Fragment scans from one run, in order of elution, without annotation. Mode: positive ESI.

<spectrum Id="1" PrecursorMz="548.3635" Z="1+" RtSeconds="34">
<mz_array>80.947 82.944 140.903 196.864 198.861 200.858 254.821 254.882 256.819 258.816</mz_array>
<intensity_array>100 38 10 19 28 10 12 13 28 15</intensity_array>
</spectrum>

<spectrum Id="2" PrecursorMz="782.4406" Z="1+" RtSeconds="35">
<mz_array>80.947 196.864 198.861 254.822 256.819 258.816 314.778 316.774 372.736 374.732</mz_array>
<intensity_array>26 22 28 59 100 37 32 19 31 26</intensity_array>
</spectrum>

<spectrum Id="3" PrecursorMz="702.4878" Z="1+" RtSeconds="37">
<mz_array>80.947 82.944 196.864 198.861 256.819 290.786 292.783 294.780 350.741 352.738</mz_array>
<intensity_array>53 19 20 24 39 32 100 78 33 36</intensity_array>
</spectrum>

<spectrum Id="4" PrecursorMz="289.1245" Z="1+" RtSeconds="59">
<mz_array>243.137 257.061 261.084 271.074 271.131 271.168 289.124</mz_array>
<intensity_array>1 1 1 1 1 1 100</intensity_array>
</spectrum>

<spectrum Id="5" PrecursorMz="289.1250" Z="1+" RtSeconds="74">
<mz_array>115.035 158.026 186.021 197.078 214.015 243.042 247.127 271.072 271.105 289.121</mz_array>
<intensity_array>1 1 7 1 2 7 1 1 2 100</intensity_array>
</spectrum>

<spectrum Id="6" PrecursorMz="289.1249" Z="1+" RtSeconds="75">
<mz_array>115.036 158.026 186.020 214.015 243.042 247.127 261.085 271.076 271.107 289.123</mz_array>
<intensity_array>1 1 8 2 7 1 1 1 2 100</intensity_array>
</spectrum>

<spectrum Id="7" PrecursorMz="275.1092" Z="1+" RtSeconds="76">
<mz_array>141.101 183.062 215.106 231.112 247.110 257.055 257.091 257.127 257.152 275.108</mz_array>
<intensity_array>2 1 1 1 1 1 1 1 1 100</intensity_array>
</spectrum>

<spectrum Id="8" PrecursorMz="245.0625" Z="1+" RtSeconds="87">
<mz_array>187.057 199.109 245.062</mz_array>
<intensity_array>2 1 100</intensity_array>
</spectrum>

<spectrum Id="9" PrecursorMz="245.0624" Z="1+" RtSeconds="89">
<mz_array>187.057 217.085 245.062</mz_array>
<intensity_array>2 1 100</intensity_array>
</spectrum>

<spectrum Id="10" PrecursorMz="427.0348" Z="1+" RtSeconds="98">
<mz_array>212.054 241.117 244.081 269.112 271.127 283.127 285.107 299.122 300.130 427.034</mz_array>
<intensity_array>2 3 4 67 25 3 5 10 6 100</intensity_array>
</spectrum>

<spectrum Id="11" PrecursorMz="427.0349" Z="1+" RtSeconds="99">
<mz_array>212.054 241.117 244.080 269.112 271.127 283.127 285.106 299.122 300.129 427.033</mz_array>
<intensity_array>2 3 4 69 28 3 5 11 6 100</intensity_array>
</spectrum>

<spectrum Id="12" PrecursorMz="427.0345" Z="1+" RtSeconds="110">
<mz_array>213.085 241.117 244.080 269.111 271.127 283.127 285.106 299.122 300.130 427.033</mz_array>
<intensity_array>3 3 4 71 27 4 5 11 5 100</intensity_array>
</spectrum>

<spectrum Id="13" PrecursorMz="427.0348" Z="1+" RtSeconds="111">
<mz_array>213.085 241.117 244.080 269.112 271.127 283.127 285.106 299.122 300.129 427.033</mz_array>
<intensity_array>4 3 3 70 28 3 5 11 5 100</intensity_array>
</spectrum>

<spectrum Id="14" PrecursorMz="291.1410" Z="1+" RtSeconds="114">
<mz_array>205.096 245.128 246.111 247.143 263.102 263.138 273.086 273.120 273.158 274.104</mz_array>
<intensity_array>18 12 12 12 16 16 37 86 100 10</intensity_array>
</spectrum>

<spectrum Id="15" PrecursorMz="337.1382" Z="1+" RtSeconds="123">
<mz_array>275.138 277.118 291.103 291.130 301.118 305.112 319.092 319.128 320.112 337.139</mz_array>
<intensity_array>3 3 4 4 4 3 5 20 3 100</intensity_array>
</spectrum>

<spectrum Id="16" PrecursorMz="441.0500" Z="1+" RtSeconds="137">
<mz_array>258.096 271.091 283.127 285.143 297.143 299.122 313.137 314.145 423.135 441.049</mz_array>
<intensity_array>4 5 75 35 3 8 14 5 3 100</intensity_array>
</spectrum>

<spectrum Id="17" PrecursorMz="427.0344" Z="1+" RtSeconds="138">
<mz_array>213.086 241.117 244.080 257.075 269.111 271.127 285.106 299.122 300.130 427.033</mz_array>
<intensity_array>3 3 4 3 69 27 6 13 6 100</intensity_array>
</spectrum>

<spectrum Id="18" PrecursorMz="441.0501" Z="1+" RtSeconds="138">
<mz_array>241.117 258.095 271.091 283.127 285.142 297.143 299.121 313.137 314.145 441.049</mz_array>
<intensity_array>3 5 5 81 36 4 7 14 5 100</intensity_array>
</spectrum>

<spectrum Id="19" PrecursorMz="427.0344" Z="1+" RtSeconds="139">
<mz_array>212.054 241.117 244.080 257.075 269.112 271.127 285.106 299.122 300.130 427.034</mz_array>
<intensity_array>3 3 4 3 66 28 6 12 6 100</intensity_array>
</spectrum>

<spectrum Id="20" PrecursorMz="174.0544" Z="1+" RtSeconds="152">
<mz_array>146.059 174.054</mz_array>
<intensity_array>47 100</intensity_array>
</spectrum>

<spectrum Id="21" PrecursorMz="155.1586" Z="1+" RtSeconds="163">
<mz_array>91.053 92.060 93.066 109.064 121.097 155.158</mz_array>
<intensity_array>16 27 1 1 73 100</intensity_array>
</spectrum>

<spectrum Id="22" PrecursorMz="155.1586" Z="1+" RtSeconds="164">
<mz_array>91.053 92.060 93.066 121.097 155.158</mz_array>
<intensity_array>17 27 2 72 100</intensity_array>
</spectrum>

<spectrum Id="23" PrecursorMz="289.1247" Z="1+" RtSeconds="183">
<mz_array>215.105 231.119 243.101 243.137 245.130 261.121 271.107 271.134 272.088 289.121</mz_array>
<intensity_array>1 2 2 1 2 2 33 1 1 100</intensity_array>
</spectrum>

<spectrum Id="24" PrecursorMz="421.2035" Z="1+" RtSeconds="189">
<mz_array>261.130 357.135 375.104 375.152 385.131 389.133 403.104 403.143 403.186 421.198</mz_array>
<intensity_array>9 4 2 5 3 2 2 10 2 100</intensity_array>
</spectrum>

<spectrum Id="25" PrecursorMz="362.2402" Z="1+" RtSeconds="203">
<mz_array>207.112 288.119 316.118 316.149 317.145 344.112 344.150 344.185 344.219 345.144</mz_array>
<intensity_array>44 23 50 39 21 90 100 25 31 31</intensity_array>
</spectrum>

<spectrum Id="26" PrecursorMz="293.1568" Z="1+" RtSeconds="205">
<mz_array>85.083 105.033 127.130 153.109 171.120 172.123 262.106 275.146 293.156</mz_array>
<intensity_array>1 4 1 2 87 7 1 5 100</intensity_array>
</spectrum>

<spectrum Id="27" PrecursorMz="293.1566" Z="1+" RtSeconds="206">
<mz_array>105.033 127.130 153.110 171.120 172.123 275.146 293.156</mz_array>
<intensity_array>3 1 2 90 6 5 100</intensity_array>
</spectrum>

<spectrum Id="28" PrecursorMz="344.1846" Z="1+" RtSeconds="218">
<mz_array>148.111 158.072 159.080 160.088 200.972 204.077 216.967 238.988 284.993 344.184</mz_array>
<intensity_array>20 10 5 2 2 6 1 2 14 100</intensity_array>
</spectrum>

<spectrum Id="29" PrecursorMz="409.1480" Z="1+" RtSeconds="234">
<mz_array>233.093 299.125 303.120 317.136 345.129 349.130 363.152 373.128 391.143 409.143</mz_array>
<intensity_array>12 9 9 9 17 11 17 12 29 100</intensity_array>
</spectrum>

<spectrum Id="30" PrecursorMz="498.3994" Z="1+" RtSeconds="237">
<mz_array>399.142 410.204 411.189 417.148 435.328 436.180 453.338 454.194 462.132 480.167</mz_array>
<intensity_array>11 15 63 12 21 23 26 100 16 44</intensity_array>
</spectrum>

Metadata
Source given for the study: environmental samples
Acquired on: LTQ Orbitrap Elite
Material: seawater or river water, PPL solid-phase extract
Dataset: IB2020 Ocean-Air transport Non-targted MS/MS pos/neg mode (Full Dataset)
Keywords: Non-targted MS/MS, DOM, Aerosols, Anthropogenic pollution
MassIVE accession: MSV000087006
